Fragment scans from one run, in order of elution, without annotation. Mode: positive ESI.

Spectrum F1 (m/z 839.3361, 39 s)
mass_to_charge = { 425.1351, 453.1658, 839.3383 };
i = { 30, 100, 24 };

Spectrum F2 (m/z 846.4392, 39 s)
mass_to_charge = { 119.0860, 281.1380, 415.2114, 432.2377, 846.4390 };
i = { 10, 5, 100, 55, 39 };

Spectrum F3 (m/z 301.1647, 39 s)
mass_to_charge = { 102.0975, 113.0635, 136.9382, 180.9779, 181.0790, 181.1236, 188.9939, 240.2344, 240.9932, 241.0345, 245.0555, 251.2032, 257.0025, 259.1156, 259.1702, 266.1880, 266.2137, 283.2216, 284.1882, 284.2243, 284.2411, 284.2725 };
i = { 6, 14, 7, 100, 8, 15, 12, 40, 10, 18, 7, 7, 7, 7, 7, 7, 9, 19, 26, 9, 8, 11 };

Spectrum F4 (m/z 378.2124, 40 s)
mass_to_charge = { 57.0391, 97.0678, 99.0454, 113.0602, 115.0750, 123.0814, 131.0691, 132.1032, 141.0923, 219.0995, 256.9535, 256.9679, 257.9656, 279.0905, 286.2699, 301.1238, 318.0310, 337.1186, 361.1906, 361.2295, 361.2765, 378.2108 };
i = { 1, 2, 3, 2, 1, 2, 3, 2, 2, 2, 3, 2, 9, 2, 8, 1, 1, 1, 5, 2, 1, 100 };

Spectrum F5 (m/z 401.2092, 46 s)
mass_to_charge = { 59.0615, 88.1134, 89.1190, 119.0870, 189.0318, 240.2349, 289.0835, 296.9620, 319.2240, 338.8835, 340.9502, 341.0880, 341.1040, 343.1336, 345.1440, 348.2937, 366.3121, 383.2408, 384.2098, 384.2354, 384.2838, 401.2104 };
i = { 11, 12, 3, 3, 26, 5, 37, 11, 6, 4, 6, 8, 5, 4, 100, 3, 6, 7, 4, 5, 8, 90 };

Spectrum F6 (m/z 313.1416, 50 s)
mass_to_charge = { 59.0615, 65.0371, 91.0557, 98.9752, 133.1014, 139.1137, 149.0226, 169.0881, 193.1010, 205.0875, 212.0187, 239.0751, 271.9411, 277.2213, 278.2155, 278.2441, 295.1814, 295.2370, 296.1966, 296.2302, 296.2509, 313.1432 };
i = { 6, 3, 79, 3, 3, 3, 100, 3, 5, 36, 3, 5, 5, 7, 5, 3, 6, 8, 7, 18, 3, 75 };

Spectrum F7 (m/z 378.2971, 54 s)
mass_to_charge = { 74.0954, 88.1104, 98.9744, 101.1038, 102.0928, 102.1288, 155.1080, 256.9643, 257.9674, 279.0916, 295.0955, 317.2027, 318.1838, 319.2421, 337.1956, 343.1871, 343.2260, 343.2887, 361.1791, 361.2348, 361.2757, 378.2989 };
i = { 4, 6, 3, 7, 5, 100, 6, 26, 19, 8, 4, 3, 3, 3, 3, 11, 5, 9, 6, 10, 4, 68 };

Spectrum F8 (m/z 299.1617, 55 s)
mass_to_charge = { 57.0736, 59.0627, 69.0737, 81.0700, 95.0839, 96.9517, 130.9379, 156.1035, 186.9994, 198.1066, 238.9848, 240.1262, 243.0661, 245.2237, 257.9677, 263.2353, 281.0592, 281.2114, 281.2461, 282.1723, 282.2815, 299.1601 };
i = { 2, 2, 1, 1, 3, 2, 8, 1, 15, 1, 1, 1, 5, 2, 2, 2, 1, 3, 13, 3, 1, 100 };

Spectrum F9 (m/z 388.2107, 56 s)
mass_to_charge = { 59.0618, 88.1139, 101.0582, 105.0718, 106.0713, 111.0454, 129.0555, 133.0858, 147.0637, 163.0745, 241.1744, 259.1904, 283.9457, 315.1460, 343.1548, 353.1974, 353.2649, 371.1228, 371.2130, 371.2284, 371.3139, 388.2111 };
i = { 4, 5, 5, 5, 5, 7, 16, 3, 6, 7, 9, 11, 3, 5, 10, 2, 6, 2, 13, 13, 36, 100 };

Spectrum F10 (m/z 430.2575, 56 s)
mass_to_charge = { 88.0797, 88.1135, 118.1240, 430.2567 };
i = { 3, 100, 4, 72 };

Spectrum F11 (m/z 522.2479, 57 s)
mass_to_charge = { 88.1114, 105.0708, 119.0491, 129.0530, 223.1147, 265.1064, 335.1649, 367.1747, 381.2061, 385.1624, 395.1859, 399.1420, 413.2487, 441.2295, 462.1244, 473.2553, 487.2171, 503.6070, 505.2206, 505.2813, 505.3347, 522.2495 };
i = { 3, 20, 7, 3, 2, 15, 4, 4, 4, 18, 4, 4, 2, 8, 3, 4, 2, 3, 100, 2, 3, 59 };

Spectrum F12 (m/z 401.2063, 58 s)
mass_to_charge = { 59.0642, 88.1132, 89.1157, 296.9582, 300.1602, 341.0938, 349.2751, 350.3057, 366.3004, 384.1865, 384.3024, 401.2069 };
i = { 79, 28, 5, 3, 2, 7, 2, 3, 3, 2, 18, 100 };

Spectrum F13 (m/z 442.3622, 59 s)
mass_to_charge = { 59.0634, 71.0843, 88.1142, 100.1137, 180.9792, 181.9812, 182.9730, 198.9850, 200.9828, 200.9934, 207.0989, 211.1851, 227.1235, 313.1089, 327.2812, 327.2978, 407.2510, 425.2340, 425.2868, 425.3116, 425.3337, 442.3596 };
i = { 18, 2, 4, 9, 4, 2, 6, 2, 2, 8, 2, 2, 2, 6, 2, 4, 15, 11, 4, 6, 6, 100 };

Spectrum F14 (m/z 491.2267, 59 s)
mass_to_charge = { 59.0638, 184.0778, 208.1075, 368.9185, 377.3262, 394.3376, 432.2105, 432.2306, 473.2300, 474.3022, 491.2274 };
i = { 18, 2, 2, 1, 9, 5, 8, 3, 10, 6, 100 };

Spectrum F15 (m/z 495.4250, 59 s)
mass_to_charge = { 59.0635, 88.1164, 124.9981, 149.1277, 184.0735, 185.0736, 374.9421, 384.3303, 396.3104, 403.3219, 437.3351, 437.3537, 437.3774, 477.3517, 478.2726, 478.3266, 478.3482, 495.4276 };
i = { 8, 1, 2, 1, 23, 8, 1, 2, 1, 2, 2, 2, 22, 1, 4, 4, 2, 100 };

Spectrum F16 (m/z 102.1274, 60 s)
mass_to_charge = { 58.0697, 60.0481, 60.0849, 61.0682, 72.0835, 74.0980, 84.0846, 102.1292 };
i = { 8, 89, 19, 4, 2, 6, 7, 100 };

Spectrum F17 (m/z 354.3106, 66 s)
mass_to_charge = { 58.8874, 59.0626, 74.0998, 76.0792, 88.1137, 100.1145, 102.0894, 103.0744, 121.0994, 127.0853, 175.1293, 253.1204, 253.1462, 295.0956, 312.2889, 319.2233, 319.2608, 336.2568, 337.1529, 337.2300, 337.2736, 337.2998 };
i = { 4, 37, 7, 7, 100, 3, 3, 10, 4, 3, 4, 4, 2, 5, 3, 6, 16, 3, 11, 12, 13, 2 };

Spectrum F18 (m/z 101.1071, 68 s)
mass_to_charge = { 55.0649, 56.0591, 58.8879, 59.0629, 59.0732, 60.0482, 84.0861, 101.1090 };
i = { 5, 7, 2, 44, 12, 9, 8, 100 };

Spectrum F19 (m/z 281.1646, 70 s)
mass_to_charge = { 57.0734, 58.0796, 84.0826, 98.9795, 121.0274, 122.0365, 127.0899, 149.0240, 150.0267, 151.0290, 151.1535, 158.9970, 161.0068, 198.1538, 205.0880, 206.0907, 207.0909, 221.1308, 236.9364, 263.2326, 265.0175, 281.1669 };
i = { 7, 4, 4, 6, 5, 5, 4, 55, 80, 100, 4, 4, 4, 6, 7, 6, 19, 7, 4, 9, 6, 47 };

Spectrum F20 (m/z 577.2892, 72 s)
mass_to_charge = { 59.0646, 102.0566, 102.0927, 131.0851, 202.1032, 203.1764, 233.1989, 285.1768, 361.2744, 388.2904, 428.3130, 456.9529, 476.8287, 477.3227, 480.1940, 534.2396, 542.2787, 542.3040, 560.2992, 560.3368, 560.3651, 577.2897 };
i = { 6, 2, 1, 1, 2, 1, 1, 1, 17, 6, 1, 1, 1, 1, 1, 1, 3, 2, 12, 1, 4, 100 };

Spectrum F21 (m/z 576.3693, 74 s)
mass_to_charge = { 202.1057, 227.1401, 284.1831, 285.1858, 325.7174, 334.7245, 375.7632, 385.2663, 387.2903, 435.2455, 455.1758, 476.3105, 479.1842, 516.2409, 533.2272, 541.2973, 559.2769, 559.3110, 559.3618, 559.3939, 567.3629, 576.3662 };
i = { 4, 3, 2, 3, 2, 2, 5, 1, 10, 3, 2, 5, 1, 2, 7, 4, 3, 2, 3, 2, 3, 100 };

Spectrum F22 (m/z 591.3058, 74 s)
mass_to_charge = { 59.0626, 89.0574, 121.0990, 163.0720, 178.1200, 291.2337, 292.2298, 314.2739, 318.2560, 336.2571, 448.2671, 574.3044, 574.3382, 574.3948, 591.3026 };
i = { 7, 1, 1, 1, 1, 1, 4, 2, 1, 1, 2, 2, 2, 12, 100 };

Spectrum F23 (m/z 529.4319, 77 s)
mass_to_charge = { 59.0640, 102.0554, 312.2883, 313.2729, 339.2755, 340.2917, 387.2871, 388.2916, 471.3737, 494.2903, 512.2968, 529.4293 };
i = { 11, 4, 4, 100, 3, 20, 8, 62, 4, 9, 48, 88 };

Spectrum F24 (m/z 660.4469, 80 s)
mass_to_charge = { 74.0991, 88.1104, 411.2679, 538.7789, 570.2480, 573.3242, 573.3524, 598.2509, 600.2603, 600.2885, 643.2792, 643.3149, 660.4448 };
i = { 11, 1, 1, 2, 2, 1, 5, 2, 5, 2, 2, 4, 100 };

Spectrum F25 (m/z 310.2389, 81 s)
mass_to_charge = { 101.0612, 107.0492, 149.0257, 149.0608, 163.1078, 181.0855, 196.1097, 225.1915, 227.1817, 237.1128, 237.1505, 251.1258, 257.2302, 265.1818, 275.1835, 275.2477, 293.1753, 293.2042, 293.2457, 294.1261, 295.1383, 310.2386 };
i = { 8, 30, 15, 28, 8, 69, 4, 7, 4, 13, 55, 5, 7, 5, 9, 5, 58, 26, 5, 18, 13, 100 };

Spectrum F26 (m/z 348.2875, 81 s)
mass_to_charge = { 98.9877, 113.0597, 145.0987, 172.1324, 176.9934, 179.1461, 217.1019, 243.1217, 253.0029, 254.9942, 295.2988, 313.2055, 313.2729, 330.2658, 330.3005, 330.9957, 331.2048, 331.2259, 331.2449, 331.2708, 331.2866, 348.2853 };
i = { 3, 5, 3, 3, 3, 2, 2, 2, 3, 4, 2, 3, 18, 2, 2, 8, 2, 7, 2, 5, 8, 100 };

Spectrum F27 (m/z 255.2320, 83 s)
mass_to_charge = { 58.0702, 59.0645, 84.0833, 86.0967, 91.0508, 97.0624, 98.9757, 126.0479, 126.1025, 130.0131, 149.1313, 165.1575, 173.1299, 182.1023, 195.1330, 195.1413, 213.1589, 219.1985, 219.2089, 237.1438, 237.2167, 255.2328 };
i = { 5, 4, 8, 2, 2, 5, 7, 3, 10, 8, 14, 6, 18, 6, 10, 3, 10, 7, 5, 14, 11, 100 };

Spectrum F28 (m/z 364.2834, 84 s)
mass_to_charge = { 81.0326, 88.1107, 133.0847, 151.1015, 178.1284, 193.1353, 234.1495, 248.1591, 262.1751, 282.1366, 304.0128, 323.1854, 323.2036, 329.2349, 329.2626, 346.2437, 346.2790, 346.3106, 347.2529, 347.2910, 347.3078, 364.2807 };
i = { 1, 2, 1, 2, 2, 3, 11, 22, 14, 7, 2, 2, 3, 2, 4, 2, 8, 2, 5, 2, 5, 100 };

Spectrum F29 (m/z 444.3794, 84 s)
mass_to_charge = { 59.0619, 74.1009, 88.1091, 89.0609, 133.0838, 137.0938, 151.0927, 175.1440, 185.1203, 199.0692, 315.1826, 344.2105, 347.3144, 364.3380, 399.2223, 399.2561, 427.3029, 427.3383, 427.3835, 435.7956, 444.3749 };
i = { 23, 4, 1, 8, 11, 1, 15, 2, 7, 2, 8, 2, 60, 36, 2, 7, 12, 1, 7, 2, 100 };

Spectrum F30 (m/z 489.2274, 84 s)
mass_to_charge = { 59.0666, 88.1146, 105.0689, 119.0525, 196.1200, 211.0585, 211.0699, 227.0583, 249.1037, 249.1271, 265.1120, 293.0952, 369.1584, 369.1982, 383.1491, 391.3457, 392.3433, 409.3615, 409.3809, 429.1667, 429.2705, 489.2249 };
i = { 1, 2, 27, 15, 4, 2, 10, 5, 3, 4, 4, 3, 5, 8, 5, 15, 36, 10, 9, 23, 4, 100 };

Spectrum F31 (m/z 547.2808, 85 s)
mass_to_charge = { 59.0634, 89.0610, 133.0874, 165.0894, 177.1112, 184.0699, 185.0727, 209.1171, 248.2045, 248.2126, 272.1523, 291.2276, 292.2356, 316.1836, 318.2556, 336.2573, 403.2245, 404.2332, 427.1341, 530.2625, 530.3743, 547.2758 };
i = { 14, 2, 5, 2, 2, 13, 4, 2, 2, 1, 2, 4, 4, 3, 1, 2, 4, 8, 2, 2, 43, 100 };

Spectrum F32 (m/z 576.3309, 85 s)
mass_to_charge = { 88.0782, 88.1124, 89.0574, 133.0804, 164.0023, 177.1102, 184.0764, 283.1702, 455.1710, 457.1915, 479.3768, 479.4009, 489.2152, 496.4166, 516.1700, 516.2405, 533.2217, 559.3078, 559.3562, 576.3278 };
i = { 1, 23, 1, 2, 1, 1, 1, 3, 4, 1, 5, 14, 4, 37, 1, 2, 2, 1, 2, 100 };

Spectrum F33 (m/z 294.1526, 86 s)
mass_to_charge = { 102.1294, 137.0609, 161.0945, 171.1351, 178.0347, 179.1033, 192.0976, 193.1200, 203.1061, 219.0672, 220.0770, 221.1142, 234.1069, 238.1429, 252.1649, 259.1807, 261.1244, 276.1423, 277.1383, 277.1813, 277.2343, 294.1515 };
i = { 4, 2, 30, 3, 2, 3, 2, 2, 14, 3, 11, 27, 4, 3, 2, 3, 7, 22, 5, 21, 5, 100 };

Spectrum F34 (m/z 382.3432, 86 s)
mass_to_charge = { 59.0640, 59.0849, 84.0847, 88.1082, 88.1153, 95.0844, 100.1062, 102.0881, 102.1265, 149.0213, 171.1025, 197.1198, 259.9796, 319.2983, 322.3002, 347.2179, 365.1741, 365.2483, 365.3211, 382.3434 };
i = { 37, 1, 1, 1, 3, 2, 1, 3, 1, 3, 2, 2, 1, 2, 2, 2, 2, 2, 7, 100 };

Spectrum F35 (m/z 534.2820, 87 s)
mass_to_charge = { 88.1181, 105.0687, 119.0522, 121.0602, 133.0816, 145.0950, 239.1590, 249.1121, 259.1178, 313.2743, 369.1555, 415.2145, 435.3766, 439.1293, 447.3034, 452.3851, 454.4059, 475.2215, 478.2540, 489.2257, 517.2811, 534.2867 };
i = { 1, 7, 1, 1, 2, 2, 1, 3, 1, 4, 2, 4, 9, 2, 2, 4, 3, 7, 3, 23, 2, 100 };

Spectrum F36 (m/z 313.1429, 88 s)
mass_to_charge = { 59.0640, 91.0561, 98.9746, 149.0235, 184.1352, 205.0856, 211.1461, 212.1275, 239.0739, 243.1396, 253.1584, 268.2632, 278.2147, 296.1969, 296.2273, 296.2555, 313.1426 };
i = { 9, 77, 2, 100, 3, 31, 3, 5, 8, 6, 3, 4, 12, 7, 11, 7, 50 };

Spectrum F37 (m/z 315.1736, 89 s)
mass_to_charge = { 88.1131, 91.0559, 115.0553, 117.0700, 121.1049, 172.1046, 193.0963, 195.1213, 244.2147, 280.2320, 298.1387, 298.1680, 298.1978, 298.2464, 298.2728, 298.3215, 315.1744 };
i = { 5, 15, 8, 100, 2, 2, 2, 10, 5, 13, 2, 4, 5, 6, 6, 2, 97 };

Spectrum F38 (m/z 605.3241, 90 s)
mass_to_charge = { 59.0638, 102.0556, 263.1644, 389.3040, 532.2980, 570.3159, 588.3259, 588.4184, 605.3206 };
i = { 3, 2, 2, 100, 2, 7, 30, 2, 50 };

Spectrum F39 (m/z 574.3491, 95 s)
mass_to_charge = { 119.0884, 124.9994, 184.0719, 289.1360, 389.3109, 421.2122, 423.2220, 431.2151, 440.1778, 476.2829, 513.1870, 514.2191, 515.2735, 557.2863, 574.3477 };
i = { 2, 2, 35, 2, 3, 1, 1, 1, 1, 1, 11, 2, 1, 9, 100 };

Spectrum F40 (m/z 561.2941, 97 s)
mass_to_charge = { 59.0632, 306.2545, 413.2705, 501.1057, 502.2368, 526.3917, 526.9022, 544.3881, 561.2956 };
i = { 11, 1, 1, 1, 1, 1, 1, 3, 100 };

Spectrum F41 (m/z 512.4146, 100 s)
mass_to_charge = { 71.0923, 86.0975, 89.0611, 124.9978, 133.0858, 169.1951, 177.1128, 184.0723, 185.0767, 186.0779, 221.1349, 239.1471, 257.2478, 301.2744, 327.2016, 327.2911, 407.3511, 451.3768, 477.3743, 494.3545, 495.3881, 512.4133 };
i = { 1, 1, 3, 1, 7, 1, 3, 14, 8, 6, 2, 2, 3, 2, 11, 1, 1, 1, 1, 3, 33, 100 };

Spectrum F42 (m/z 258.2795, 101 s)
mass_to_charge = { 58.0677, 59.0630, 88.1140, 93.0773, 98.9801, 100.1089, 107.0808, 157.0132, 157.1056, 195.1804, 205.1225, 223.0919, 223.1448, 223.1601, 223.1751, 223.2053, 240.2681, 241.1052, 241.1363, 241.1826, 241.2160, 258.2780 };
i = { 8, 2, 6, 1, 2, 1, 2, 2, 1, 3, 1, 2, 1, 1, 4, 1, 4, 2, 3, 10, 6, 100 };

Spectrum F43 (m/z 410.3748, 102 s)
mass_to_charge = { 59.0623, 59.0768, 132.1367, 137.1276, 375.2142, 393.1923, 393.3085, 393.3301, 410.3696 };
i = { 29, 5, 19, 1, 6, 2, 16, 4, 100 };

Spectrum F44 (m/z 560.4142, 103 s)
mass_to_charge = { 104.1043, 133.0838, 165.0871, 177.1086, 209.1178, 261.2210, 296.0628, 305.2401, 305.2606, 321.2001, 403.2342, 429.3293, 445.1949, 463.4029, 499.1766, 500.1925, 501.2075, 501.2319, 504.2750, 543.3578, 543.3922, 560.4125 };
i = { 1, 2, 4, 1, 2, 3, 1, 6, 3, 3, 1, 2, 2, 6, 3, 1, 2, 3, 2, 4, 21, 100 };

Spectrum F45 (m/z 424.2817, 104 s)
mass_to_charge = { 57.0740, 71.0871, 89.0609, 98.9853, 133.0860, 149.0231, 155.0094, 177.1098, 195.1223, 239.1463, 253.2522, 257.2441, 407.2541, 407.3355, 424.2803 };
i = { 2, 3, 9, 2, 12, 3, 26, 5, 3, 28, 8, 3, 90, 100, 44 };

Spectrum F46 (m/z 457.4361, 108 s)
mass_to_charge = { 59.0635, 88.0776, 88.1126, 112.9991, 132.1364, 169.0245, 170.0304, 180.9777, 198.9878, 286.3067, 296.1943, 296.2950, 327.2872, 328.2916, 335.3044, 336.3241, 337.2069, 397.2360, 422.2703, 440.2828, 457.4339 };
i = { 7, 11, 77, 5, 9, 13, 3, 2, 2, 2, 2, 2, 6, 50, 3, 4, 2, 2, 24, 30, 100 };

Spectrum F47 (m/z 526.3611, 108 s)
mass_to_charge = { 102.0914, 133.0855, 155.0097, 184.0725, 184.1696, 202.1068, 284.1809, 285.1883, 327.1979, 334.7266, 341.3034, 354.2982, 375.7639, 385.2726, 421.2714, 445.2418, 467.3490, 485.2851, 508.3029, 509.2899, 509.4047, 526.3588 };
i = { 3, 1, 2, 1, 1, 3, 1, 1, 2, 1, 28, 3, 4, 3, 8, 1, 1, 3, 11, 1, 5, 100 };

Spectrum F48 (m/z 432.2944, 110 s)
mass_to_charge = { 95.0883, 107.0878, 109.1027, 119.0891, 131.0846, 149.1311, 163.1500, 173.1352, 175.1491, 181.1596, 193.1570, 198.1858, 209.1531, 211.1691, 226.1812, 228.1943, 244.1898, 332.2101, 397.3001, 415.2183, 415.2359, 415.2547 };
i = { 9, 6, 7, 7, 15, 8, 12, 11, 27, 10, 36, 11, 10, 38, 11, 100, 32, 27, 10, 12, 21, 34 };

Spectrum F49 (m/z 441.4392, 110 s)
mass_to_charge = { 88.0770, 88.1131, 212.2345, 321.2135, 336.3287, 381.0530, 381.2004, 383.3011, 423.3913, 424.2348, 441.4422 };
i = { 5, 100, 3, 3, 22, 5, 7, 9, 19, 3, 86 };

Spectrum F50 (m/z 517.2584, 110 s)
mass_to_charge = { 71.0888, 104.1059, 105.1137, 119.0842, 131.0036, 133.0730, 161.0190, 249.1058, 307.1127, 327.2938, 328.2867, 383.1871, 414.2658, 457.2913, 458.2935, 499.2570, 517.2572 };
i = { 2, 3, 4, 23, 2, 2, 4, 3, 2, 4, 12, 3, 13, 14, 78, 5, 100 };

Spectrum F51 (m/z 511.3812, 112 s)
mass_to_charge = { 86.0982, 104.1082, 105.1113, 125.0000, 184.0733, 185.0761, 258.1105, 327.2899, 328.2931, 434.2725, 493.3476, 509.7262 };
i = { 5, 25, 8, 7, 100, 37, 3, 2, 8, 3, 67, 4 };

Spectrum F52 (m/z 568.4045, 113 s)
mass_to_charge = { 104.1086, 184.0735, 492.3447, 510.3541, 568.4078 };
i = { 3, 12, 8, 100, 13 };

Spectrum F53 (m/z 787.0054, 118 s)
mass_to_charge = { 473.2611, 532.3340, 787.0076 };
i = { 18, 100, 28 };

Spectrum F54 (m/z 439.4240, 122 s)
mass_to_charge = { 88.0773, 88.1134, 239.1486, 240.1484, 266.2814, 267.2872, 284.2935, 285.2978, 335.2945, 352.3203, 365.2621, 421.2908, 422.3552, 439.4247 };
i = { 2, 62, 3, 2, 3, 19, 2, 8, 2, 12, 2, 11, 6, 100 };

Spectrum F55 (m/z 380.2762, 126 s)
mass_to_charge = { 81.0202, 94.0267, 150.0882, 164.1053, 178.1207, 192.1367, 193.1427, 195.1224, 206.1516, 220.1652, 221.1745, 222.1452, 222.1850, 238.1391, 248.1622, 250.1771, 251.0887, 266.1724, 334.2717, 363.3094, 378.2618, 380.2776 };
i = { 9, 4, 4, 4, 6, 4, 7, 7, 7, 5, 50, 8, 4, 3, 4, 63, 3, 22, 15, 7, 16, 100 };

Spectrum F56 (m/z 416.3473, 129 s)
mass_to_charge = { 59.0640, 295.1944, 296.1967, 356.2154, 399.2494, 416.3466 };
i = { 67, 3, 11, 3, 3, 100 };

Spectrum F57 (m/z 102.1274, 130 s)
mass_to_charge = { 58.0691, 60.0484, 60.0844, 61.0690, 72.0843, 74.0993, 84.0843, 102.1291 };
i = { 11, 78, 17, 3, 3, 8, 6, 100 };

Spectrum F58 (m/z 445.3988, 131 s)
mass_to_charge = { 59.0636, 59.0722, 88.0773, 88.1142, 133.1455, 385.3340, 427.3282, 428.3117, 428.3821, 429.0928, 445.3955 };
i = { 5, 5, 15, 100, 4, 3, 5, 6, 5, 7, 81 };

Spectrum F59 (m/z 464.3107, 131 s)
mass_to_charge = { 88.1147, 133.9807, 142.0262, 171.1371, 292.3003, 303.1743, 310.3096, 343.0189, 387.1356, 390.2668, 390.2788, 402.2470, 404.2465, 429.3724, 431.0805, 446.3029, 447.1180, 464.3131 };
i = { 2, 1, 1, 1, 15, 1, 11, 1, 1, 1, 4, 2, 1, 1, 1, 12, 1, 100 };

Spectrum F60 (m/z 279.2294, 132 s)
mass_to_charge = { 77.0426, 98.9760, 121.0283, 129.0685, 149.0223, 158.0149, 158.9961, 159.0319, 171.0338, 173.0496, 177.0034, 183.0284, 196.1078, 201.0457, 205.0835, 219.0188, 219.0547, 219.0913, 261.1464, 262.1359, 262.1898, 279.2280 };
i = { 2, 59, 3, 2, 100, 3, 56, 30, 4, 8, 3, 2, 2, 69, 9, 11, 17, 6, 2, 3, 2, 18 };

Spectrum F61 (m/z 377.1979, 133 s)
mass_to_charge = { 59.0602, 98.9763, 195.1247, 214.9494, 217.1582, 256.9640, 256.9858, 257.0967, 274.9789, 295.1931, 299.1827, 315.1949, 317.0244, 317.1835, 317.2278, 319.1475, 335.0310, 335.1770, 336.1913, 336.2243, 360.3145, 377.1960 };
i = { 1, 2, 1, 1, 1, 31, 1, 1, 1, 29, 1, 1, 2, 9, 1, 1, 1, 2, 3, 2, 3, 100 };

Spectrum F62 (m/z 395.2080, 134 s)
mass_to_charge = { 89.0610, 90.0654, 133.0832, 155.0312, 156.9816, 170.9938, 173.0096, 185.0113, 195.1199, 196.1206, 205.0422, 274.9345, 295.1945, 313.1709, 334.9961, 335.1895, 337.2247, 354.1981, 354.2392, 360.3105, 377.2027, 378.3305 };
i = { 5, 8, 10, 4, 8, 5, 9, 6, 15, 3, 3, 3, 34, 45, 8, 20, 3, 45, 9, 3, 25, 100 };

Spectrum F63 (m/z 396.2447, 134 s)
mass_to_charge = { 209.1201, 269.2230, 287.2370, 295.1933, 313.2029, 336.2202, 355.2147, 379.2826, 379.3306 };
i = { 3, 2, 4, 100, 4, 3, 16, 7, 3 };

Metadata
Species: Homo sapiens
Study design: Glioblastoma stem-like cells (GSC 8-11) were transduced with lentiviral shRNA against ACADM (two hairpins) or a scrambled control to see how lipid levels change when ACADM is knocked down. Each sample was split into four replicates for lipidomics.
Strain: GSC 8-11
Material: cultured cells
Genotype: ACADM knockdown (shACADM4)
Study: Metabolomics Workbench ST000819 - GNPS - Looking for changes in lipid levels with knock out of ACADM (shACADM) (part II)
